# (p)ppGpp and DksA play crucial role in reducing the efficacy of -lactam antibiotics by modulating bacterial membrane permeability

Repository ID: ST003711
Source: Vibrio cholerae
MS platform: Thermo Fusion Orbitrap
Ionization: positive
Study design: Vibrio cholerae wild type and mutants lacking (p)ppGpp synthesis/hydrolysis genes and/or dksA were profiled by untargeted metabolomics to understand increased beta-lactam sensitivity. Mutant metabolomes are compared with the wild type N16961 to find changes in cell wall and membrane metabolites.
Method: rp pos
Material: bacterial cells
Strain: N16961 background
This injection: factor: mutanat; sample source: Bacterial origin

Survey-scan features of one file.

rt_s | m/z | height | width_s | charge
720 | 437.1936 | 1.5e4 | 28 | -
720 | 120.0198 | 1.5e4 | 41 | -
720 | 140.0319 | 1.4e4 | 43 | -
720 | 398.2416 | 1.4e4 | 18 | -
720 | 330.3367 | 1.2e4 | 28 | -
720 | 121.0174 | 1.1e4 | 23 | -
720 | 88.9527 | 1.1e4 | 30 | -
720 | 217.0384 | 9.0e3 | 32 | -
720 | 154.9647 | 8.6e3 | 32 | -
720 | 452.2773 | 8.4e3 | 23 | -
720 | 381.2976 | 7.6e3 | 28 | -
720 | 203.0591 | 6.6e3 | 35 | -
720 | 185.0807 | 6.1e3 | 18 | -
720 | 151.9867 | 5.8e3 | 20 | -
720 | 173.0785 | 5.7e3 | 37 | -
722 | 88.9911 | 3.5e4 | 35 | -
722 | 134.0355 | 3.0e4 | 53 | -
722 | 120.9788 | 2.8e4 | 34 | -
722 | 174.9756 | 2.4e4 | 30 | -
722 | 359.2105 | 2.3e4 | 37 | -
722 | 285.1911 | 2.1e4 | 53 | -
722 | 138.9894 | 1.3e4 | 34 | -
722 | 143.9969 | 1.3e4 | 34 | -
722 | 153.0051 | 1.2e4 | 32 | -
722 | 197.0178 | 1.0e4 | 20 | -
722 | 175.0359 | 9.2e3 | 28 | -
722 | 246.9439 | 8.3e3 | 21 | -
722 | 81.0172 | 8.1e3 | 27 | -
722 | 302.1445 | 7.9e3 | 51 | -
722 | 371.1741 | 7.5e3 | 32 | -
722 | 142.0350 | 6.9e3 | 32 | -
722 | 311.2559 | 6.3e3 | 28 | -
722 | 179.0225 | 6.0e3 | 16 | -
722 | 100.1122 | 5.6e3 | 21 | -
722 | 143.9591 | 5.4e3 | 12 | -
722 | 163.9876 | 5.1e3 | 16 | -
724 | 441.2976 | 3.7e4 | 80 | 1
724 | 177.0071 | 2.2e4 | 36 | -
724 | 153.0071 | 1.7e4 | 32 | -
724 | 482.3242 | 1.6e4 | 12 | -
724 | 162.9588 | 1.5e4 | 28 | -
724 | 141.0909 | 7.7e3 | 16 | -
724 | 241.2046 | 7.0e3 | 9 | -
724 | 318.1589 | 5.9e3 | 32 | -
724 | 142.9184 | 4.9e3 | 12 | -
726 | 129.0303 | 2.3e4 | 50 | -
726 | 301.1327 | 1.0e4 | 27 | -
726 | 263.9341 | 8.8e3 | 14 | -
726 | 237.1824 | 8.1e3 | 27 | -
726 | 121.9887 | 7.9e3 | 16 | -
726 | 197.1148 | 6.5e3 | 67 | -
726 | 88.0839 | 4.9e3 | 12 | -
727 | 157.0836 | 2.7e4 | 67 | -
727 | 160.9600 | 1.8e4 | 36 | -
727 | 224.9662 | 7.2e3 | 20 | -
727 | 325.1354 | 7.1e3 | 30 | -
727 | 152.9472 | 6.7e3 | 12 | -
727 | 317.1150 | 5.5e3 | 12 | -
727 | 207.1356 | 5.0e3 | 20 | -
729 | 184.0580 | 4.3e4 | 35 | -
729 | 284.2277 | 3.4e4 | 64 | -
729 | 151.0452 | 1.5e4 | 110 | -
729 | 256.1600 | 1.1e4 | 112 | -
729 | 183.1000 | 6.2e3 | 46 | -
729 | 163.0278 | 4.4e3 | 11 | -
729 | 82.9450 | 4.3e3 | 28 | -
731 | 167.1066 | 1.3e4 | 35 | -
731 | 256.0792 | 9.7e3 | 28 | -
731 | 325.1776 | 8.9e3 | 43 | -
731 | 207.1591 | 6.0e3 | 84 | -
731 | 200.0320 | 5.7e3 | 11 | -
731 | 185.0796 | 3.6e3 | 25 | -
733 | 148.9758 | 3.5e4 | 16 | -
733 | 255.1721 | 2.7e4 | 37 | 1
733 | 123.0034 | 2.5e4 | 34 | -
733 | 313.2140 | 2.1e4 | 39 | -
733 | 107.9669 | 1.5e4 | 35 | -
733 | 80.9480 | 1.2e4 | 39 | -
733 | 181.0020 | 1.0e4 | 28 | -
733 | 241.2049 | 1.0e4 | 16 | -
733 | 271.0327 | 6.7e3 | 30 | -
733 | 151.9745 | 5.9e3 | 16 | -
733 | 226.1591 | 5.3e3 | 89 | -
733 | 352.2824 | 4.7e3 | 25 | -
733 | 179.1044 | 4.5e3 | 46 | -
733 | 79.0544 | 4.4e3 | 14 | -
733 | 123.9408 | 3.7e3 | 18 | -
734 | 141.0139 | 4.4e4 | 37 | -
734 | 144.1020 | 6.1e3 | 30 | -
736 | 194.1176 | 2.2e4 | 85 | -
736 | 113.0190 | 1.4e4 | 35 | -
736 | 205.0119 | 1.4e4 | 51 | -
736 | 137.0767 | 5.5e3 | 55 | -
736 | 128.1071 | 5.1e3 | 18 | -
736 | 253.1793 | 3.6e3 | 25 | -
738 | 219.0275 | 9.1e3 | 30 | -
738 | 432.2382 | 6.8e3 | 23 | -
738 | 192.0084 | 6.0e3 | 55 | -
738 | 457.2713 | 5.0e3 | 27 | -
738 | 151.0747 | 4.5e3 | 23 | -
738 | 203.1430 | 4.4e3 | 11 | -
738 | 201.1122 | 4.2e3 | 16 | -
738 | 250.2013 | 3.8e3 | 14 | -
740 | 299.1983 | 1.4e4 | 37 | -
740 | 175.9885 | 7.0e3 | 27 | -
740 | 257.2111 | 4.6e3 | 28 | -
742 | 270.2510 | 4.8e3 | 25 | -
745 | 139.0546 | 1.1e4 | 37 | -
745 | 299.2469 | 7.2e3 | 19 | -
745 | 255.1357 | 5.9e3 | 39 | -
745 | 315.1567 | 4.7e3 | 21 | -
745 | 181.0836 | 3.7e3 | 37 | -
747 | 136.9896 | 1.6e4 | 73 | -
747 | 167.1066 | 1.4e4 | 14 | -
747 | 159.9823 | 1.2e4 | 51 | -
747 | 183.1016 | 1.1e4 | 43 | -
747 | 206.0668 | 4.8e3 | 39 | -
747 | 265.2164 | 4.3e3 | 23 | -
747 | 157.9779 | 4.1e3 | 16 | -
747 | 131.9505 | 3.8e3 | 12 | -
749 | 148.9758 | 2.7e4 | 11 | -
749 | 135.0233 | 2.6e4 | 51 | -
749 | 241.2047 | 7.0e3 | 18 | -
749 | 100.1122 | 6.0e3 | 66 | -
749 | 594.1580 | 3.9e3 | 19 | -
749 | 236.2091 | 3.6e3 | 11 | -
750 | 267.2321 | 4.0e3 | 48 | -
750 | 233.0769 | 3.7e3 | 12 | -
750 | 95.0605 | 3.7e3 | 14 | -
752 | 217.0319 | 1.1e4 | 44 | -
752 | 164.9797 | 6.8e3 | 85 | -
752 | 345.2218 | 3.8e3 | 21 | -
752 | 242.2196 | 3.7e3 | 35 | -
752 | 212.0529 | 3.5e3 | 18 | -
754 | 150.0059 | 1.3e4 | 64 | -
754 | 479.1434 | 6.7e3 | 85 | -
754 | 235.1905 | 4.5e3 | 37 | -
754 | 81.0172 | 4.1e3 | 18 | -
754 | 175.1105 | 3.0e3 | 19 | -
756 | 149.9975 | 1.4e4 | 71 | -
756 | 305.1904 | 7.4e3 | 48 | -
756 | 267.1956 | 4.0e3 | 9 | -
756 | 220.1777 | 3.9e3 | 35 | -
756 | 237.1461 | 3.8e3 | 16 | -
756 | 263.2492 | 3.4e3 | 16 | -
758 | 197.1168 | 5.6e3 | 64 | -
758 | 231.0112 | 5.4e3 | 50 | -
758 | 520.1394 | 5.3e3 | 59 | -
758 | 173.9616 | 4.7e3 | 52 | -
758 | 175.1106 | 4.4e3 | 28 | -
758 | 129.0541 | 4.3e3 | 11 | -
758 | 268.9218 | 4.1e3 | 30 | -
759 | 168.0080 | 9.3e3 | 53 | -
759 | 126.0424 | 5.7e3 | 43 | -
759 | 280.0967 | 4.9e3 | 18 | -
759 | 216.9955 | 4.1e3 | 18 | -
759 | 207.1355 | 3.4e3 | 16 | -
761 | 148.9758 | 2.9e4 | 35 | -
761 | 311.2559 | 6.2e3 | 28 | -
761 | 145.0860 | 5.4e3 | 20 | -
761 | 273.2061 | 5.0e3 | 53 | -
761 | 274.9388 | 4.8e3 | 37 | -
761 | 122.0894 | 3.4e3 | 11 | -
763 | 151.0067 | 5.6e3 | 32 | -
763 | 247.1121 | 4.6e3 | 37 | -
763 | 199.0214 | 3.8e3 | 25 | -
765 | 477.1464 | 2.9e4 | 92 | -
765 | 116.0166 | 6.6e3 | 85 | -
765 | 138.0547 | 4.4e3 | 34 | -
765 | 117.0547 | 2.8e3 | 9 | -
766 | 115.0386 | 5.4e3 | 46 | -
766 | 199.9845 | 4.9e3 | 21 | -
766 | 158.0965 | 4.4e3 | 18 | -
766 | 137.0591 | 4.4e3 | 23 | -
766 | 387.0963 | 3.8e3 | 21 | -
768 | 262.9831 | 7.2e3 | 44 | -
768 | 88.0395 | 4.5e3 | 25 | -
768 | 521.1367 | 3.8e3 | 9 | -
770 | 165.0910 | 1.3e4 | 37 | -
770 | 171.1016 | 6.4e3 | 57 | -
770 | 223.0965 | 5.1e3 | 18 | -
770 | 392.2878 | 4.6e3 | 48 | -
770 | 289.2374 | 3.2e3 | 9 | -
772 | 243.2319 | 5.2e3 | 39 | -
772 | 129.0541 | 4.8e3 | 23 | -
772 | 203.0591 | 4.2e3 | 48 | -
772 | 207.2107 | 4.0e3 | 28 | -
772 | 617.1961 | 3.1e3 | 20 | -
773 | 478.1464 | 9.4e3 | 85 | -
773 | 301.1325 | 3.7e3 | 18 | -
775 | 185.0057 | 1.2e4 | 71 | -
775 | 483.0761 | 3.7e3 | 12 | -
779 | 162.9914 | 3.9e4 | 21 | -
779 | 167.1067 | 1.4e4 | 30 | -
779 | 597.6784 | 6.1e3 | 30 | -
779 | 216.1288 | 4.1e3 | 28 | -
779 | 217.1588 | 3.6e3 | 9 | -
779 | 428.3820 | 3.4e3 | 20 | -
781 | 137.0596 | 5.6e3 | 25 | -
781 | 141.0659 | 2.8e3 | 16 | -
782 | 284.9286 | 7.0e3 | 94 | -
782 | 223.0966 | 3.9e3 | 20 | -
786 | 151.0754 | 6.8e3 | 44 | -
786 | 159.1129 | 6.2e3 | 43 | -
786 | 187.0965 | 4.9e3 | 59 | -
788 | 151.9746 | 6.0e3 | 34 | -
788 | 133.9662 | 3.2e3 | 29 | -
788 | 131.1067 | 3.1e3 | 20 | -
789 | 183.1016 | 1.0e4 | 39 | -
789 | 171.1016 | 9.3e3 | 50 | -
789 | 164.9775 | 5.3e3 | 71 | -
789 | 173.1537 | 5.2e3 | 39 | -
789 | 117.0548 | 3.9e3 | 23 | -
789 | 207.1376 | 3.7e3 | 11 | -
789 | 195.0996 | 3.6e3 | 29 | -
791 | 173.0805 | 3.9e3 | 59 | -
791 | 215.2007 | 3.5e3 | 13 | -
791 | 206.0668 | 3.3e3 | 18 | -
791 | 464.1310 | 3.2e3 | 22 | -
793 | 129.0546 | 6.7e3 | 36 | -
793 | 112.0758 | 4.4e3 | 50 | -
793 | 115.0381 | 4.4e3 | 18 | -
793 | 594.1582 | 4.3e3 | 37 | -
795 | 217.1071 | 8.6e3 | 61 | -
797 | 305.1905 | 4.4e3 | 16 | -
797 | 431.0858 | 3.9e3 | 14 | -
797 | 144.1101 | 3.1e3 | 29 | -
799 | 247.1121 | 4.4e3 | 14 | -
799 | 145.0860 | 4.1e3 | 27 | -
799 | 81.0449 | 3.7e3 | 23 | -
799 | 327.0083 | 3.3e3 | 11 | -
800 | 265.2163 | 4.2e3 | 23 | -
802 | 270.2510 | 5.1e3 | 43 | -
802 | 280.0968 | 4.7e3 | 41 | -
804 | 148.9758 | 3.0e4 | 20 | -
804 | 112.0758 | 4.0e3 | 11 | -
804 | 216.9955 | 3.4e3 | 36 | -
806 | 353.2663 | 3.7e3 | 16 | -
806 | 279.2725 | 3.0e3 | 14 | -
807 | 217.1069 | 7.4e3 | 11 | -
807 | 179.1060 | 4.2e3 | 23 | -
807 | 122.0894 | 3.9e3 | 16 | -
809 | 115.0388 | 7.4e3 | 18 | -
809 | 235.1905 | 4.6e3 | 36 | -
809 | 195.1013 | 4.1e3 | 14 | -
809 | 118.0945 | 4.0e3 | 18 | -
809 | 133.9602 | 3.8e3 | 27 | -
809 | 272.2667 | 3.2e3 | 16 | -
811 | 597.6784 | 5.9e3 | 7 | -
811 | 175.1117 | 4.9e3 | 37 | -
811 | 86.9929 | 3.7e3 | 11 | -
811 | 199.0945 | 2.9e3 | 9 | -
813 | 218.2196 | 4.3e3 | 36 | -
813 | 257.2112 | 4.2e3 | 32 | -
813 | 250.2013 | 4.1e3 | 11 | -
813 | 289.2375 | 3.9e3 | 25 | -
814 | 173.0801 | 3.6e3 | 27 | -
814 | 137.0458 | 3.3e3 | 11 | -
816 | 126.0995 | 4.5e3 | 28 | -
816 | 113.0234 | 3.9e3 | 12 | -
816 | 166.0944 | 3.8e3 | 16 | -
818 | 322.9929 | 3.5e3 | 14 | -
818 | 161.9696 | 3.2e3 | 9 | -
820 | 369.3517 | 6.2e3 | 12 | -
820 | 285.2062 | 4.0e3 | 30 | -
820 | 104.0707 | 3.3e3 | 30 | -
820 | 125.0428 | 3.3e3 | 11 | -
820 | 341.3053 | 2.8e3 | 16 | -
822 | 148.9758 | 3.1e4 | 12 | -
822 | 316.1332 | 3.7e3 | 12 | -
822 | 181.0845 | 3.3e3 | 12 | -
823 | 129.0546 | 6.6e3 | 23 | -
823 | 175.1482 | 3.8e3 | 30 | -
823 | 175.9853 | 3.2e3 | 19 | -
825 | 144.1101 | 4.4e3 | 12 | -
825 | 151.9746 | 4.0e3 | 11 | -
827 | 165.0910 | 2.8e4 | 52 | -
829 | 374.1029 | 6.0e3 | 21 | -
829 | 179.1067 | 4.5e3 | 14 | -
830 | 152.9975 | 3.9e3 | 28 | -
832 | 161.1172 | 3.5e3 | 19 | -
